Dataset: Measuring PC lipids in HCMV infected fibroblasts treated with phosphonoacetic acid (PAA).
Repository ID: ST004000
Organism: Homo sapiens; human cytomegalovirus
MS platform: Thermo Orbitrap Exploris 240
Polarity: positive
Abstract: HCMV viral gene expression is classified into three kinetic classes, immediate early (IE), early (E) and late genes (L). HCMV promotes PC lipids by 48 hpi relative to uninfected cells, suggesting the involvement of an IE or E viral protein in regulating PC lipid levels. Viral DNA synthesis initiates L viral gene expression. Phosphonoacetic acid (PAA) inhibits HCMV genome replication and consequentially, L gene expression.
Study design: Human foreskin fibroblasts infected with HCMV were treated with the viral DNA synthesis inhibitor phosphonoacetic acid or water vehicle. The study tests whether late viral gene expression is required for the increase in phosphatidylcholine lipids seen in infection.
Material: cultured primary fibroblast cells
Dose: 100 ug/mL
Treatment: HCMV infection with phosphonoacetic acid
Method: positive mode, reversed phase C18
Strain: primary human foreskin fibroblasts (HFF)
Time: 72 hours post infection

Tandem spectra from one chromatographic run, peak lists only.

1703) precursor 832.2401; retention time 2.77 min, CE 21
149.0451=5
214.8673=5
221.0844=7
225.0438=6
239.0951=9
281.0519=12
285.0101=5
299.0617=9
318.8223=4
355.0700=38
415.0331=5
429.0878=6
549.0662=4
758.4561=5
794.3038=6
832.2399=100

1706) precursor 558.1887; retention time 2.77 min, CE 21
59.0493=70
64.0632=58
88.1116=55
117.0910=100
315.7721=57
440.0515=61
480.6697=58

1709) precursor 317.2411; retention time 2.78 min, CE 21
68.8830=82
93.1272=83
103.0139=95
120.8452=96
209.1506=84
249.1629=100
299.3253=90

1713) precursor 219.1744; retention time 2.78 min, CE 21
71.0743=5
106.1222=4
199.1915=5
219.1743=100

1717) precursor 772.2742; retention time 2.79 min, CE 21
124.9050=56
165.1144=53
202.9629=60
239.0959=57
413.0472=65
459.9472=52
541.7184=59
676.1985=58
772.2750=100

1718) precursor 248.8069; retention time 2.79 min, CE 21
53.0332=18
80.9479=100
128.0184=19
174.9730=30
244.0415=18

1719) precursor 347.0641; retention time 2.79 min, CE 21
94.0825=12
203.0854=100
291.0021=41
305.0172=22
347.0649=26

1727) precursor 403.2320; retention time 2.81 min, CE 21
68.9472=17
80.9478=27
94.0961=19
146.1656=18
239.9287=16
240.7522=17
276.9861=100
281.2469=20
319.0420=19
371.1887=20

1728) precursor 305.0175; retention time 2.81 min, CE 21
105.1191=13
203.0851=100
214.2161=15
249.1084=11
260.9909=19
291.0028=20
305.0170=47

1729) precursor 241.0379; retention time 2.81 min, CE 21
52.0312=21
102.1278=100
104.9848=22
110.9282=22
144.0521=22

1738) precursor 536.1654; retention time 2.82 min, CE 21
80.9479=31
92.1199=20
95.8571=21
102.8798=23
281.0517=27
290.3359=24
299.0618=28
340.0203=26
536.1660=100

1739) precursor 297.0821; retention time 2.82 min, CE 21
65.0983=25
105.8672=25
135.9149=28
207.1870=30
268.1351=27
281.0511=100
297.0817=40

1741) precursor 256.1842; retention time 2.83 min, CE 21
88.0758=4
194.0092=17
256.1841=100

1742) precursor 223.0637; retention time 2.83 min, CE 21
50.9290=2
69.0153=3
82.9294=2
134.0413=2
163.9247=2
174.0340=3
207.0322=9
209.0116=3
211.8505=3
217.1158=2
223.0635=100

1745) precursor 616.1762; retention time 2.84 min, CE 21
65.9020=5
88.1111=5
89.1082=5
96.8833=5
117.0910=10
175.1323=6
212.1753=5
536.7571=6
616.1768=100

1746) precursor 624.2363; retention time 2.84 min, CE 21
128.9372=24
166.0556=30
198.9967=29
221.0845=47
239.0960=33
295.1035=73
353.9297=26
466.1188=34
624.2366=100

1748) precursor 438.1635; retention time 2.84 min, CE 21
53.0676=21
80.9481=28
161.1025=23
203.0856=100
386.3969=22
428.9918=19

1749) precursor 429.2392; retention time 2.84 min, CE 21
102.0622=24
124.1067=24
126.9567=28
128.0880=32
149.0448=34
208.9532=39
324.0013=29
328.7576=29
333.2680=27
334.0372=25
341.0185=50
359.0284=100
429.2400=75

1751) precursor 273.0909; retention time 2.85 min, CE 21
203.0857=2
273.0910=100

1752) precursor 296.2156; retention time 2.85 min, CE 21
58.9478=7
125.1074=24
202.0897=11
207.1853=49
296.2152=100

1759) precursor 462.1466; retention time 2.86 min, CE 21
60.0810=100
76.0227=67
95.0158=69
159.8892=74
206.8330=75
217.8662=84
235.9836=77
333.9743=84

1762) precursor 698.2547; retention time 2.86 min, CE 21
104.0815=14
117.8715=18
221.0849=25
225.0428=26
239.0951=42
263.3206=17
281.0497=22
295.1031=46
369.1194=18
698.2557=100

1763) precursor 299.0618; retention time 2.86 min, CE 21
92.0410=77
281.0511=85
299.0604=100

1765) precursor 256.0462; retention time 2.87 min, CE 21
88.0757=18
194.0091=67
256.0460=100

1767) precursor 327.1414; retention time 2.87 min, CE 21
51.0589=11
80.9478=17
82.8967=13
96.9217=19
115.9885=12
204.2479=11
242.2761=12
280.0448=16
285.8666=12
327.1409=100

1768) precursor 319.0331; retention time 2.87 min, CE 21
58.0243=29
275.0068=51
305.0178=100
319.0334=65

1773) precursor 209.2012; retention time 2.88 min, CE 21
55.0382=2
56.9023=2
61.0679=2
83.0856=3
95.0857=4
109.1011=4
125.0962=6
135.1170=3
149.0228=3
151.1482=5
153.1275=8
184.0574=3
191.1797=5
209.2015=100

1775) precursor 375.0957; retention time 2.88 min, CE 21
74.8886=7
120.1319=8
126.9702=7
190.1206=8
276.9861=41
291.0016=100
364.2849=8
375.0946=53

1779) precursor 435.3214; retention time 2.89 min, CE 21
50.6947=100
59.0853=78
63.9702=84
178.6145=78
252.6544=97

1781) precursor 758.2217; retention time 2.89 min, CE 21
149.0449=5
154.9155=2
163.0600=2
167.0556=5
182.0849=3
203.0850=15
221.0853=6
225.0431=8
239.0951=7
242.1012=2
250.9527=2
281.0508=12
299.0616=33
346.6595=3
355.0705=14
359.0285=17
415.0370=16
429.0886=14
503.1078=11
510.9064=2
593.9783=3
758.2214=100

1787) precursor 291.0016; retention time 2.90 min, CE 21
221.1543=71
276.9859=69
291.0015=100

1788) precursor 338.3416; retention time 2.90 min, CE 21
53.3575=9
60.4939=9
72.1993=9
73.7625=9
135.5244=11
143.1757=9
156.7863=10
236.4510=11
249.3687=8
338.3418=100

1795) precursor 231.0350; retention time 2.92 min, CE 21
103.9584=8
151.8659=9
201.0245=11
203.0857=53
217.0194=100
231.0352=98

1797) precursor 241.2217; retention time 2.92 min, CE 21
102.1276=100
110.9981=20
116.0440=20
119.8595=20

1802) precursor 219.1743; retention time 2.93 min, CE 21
179.1962=5
203.0850=22
219.1743=100

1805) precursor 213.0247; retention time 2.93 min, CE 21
133.1596=11
183.0144=18
201.0244=100
203.0850=81

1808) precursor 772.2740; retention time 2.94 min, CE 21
82.0822=63
179.2235=68
189.2215=77
295.1028=83
421.1627=65
772.2734=100

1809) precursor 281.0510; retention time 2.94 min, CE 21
102.0938=87
103.9605=75
134.9781=65
173.1565=85
222.8462=70
281.0504=100

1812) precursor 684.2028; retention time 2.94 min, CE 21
73.0469=5
94.9479=3
149.0446=5
221.0844=13
225.0430=9
239.0942=8
281.0514=4
285.0116=4
299.0609=4
341.0185=14
355.0690=15
359.0283=26
429.0884=36
493.9583=3
510.1206=4
640.4507=3
650.1434=4
684.2024=100

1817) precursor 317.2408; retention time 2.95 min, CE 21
93.0741=73
102.1278=100
179.0741=72
197.1203=67
243.9936=70
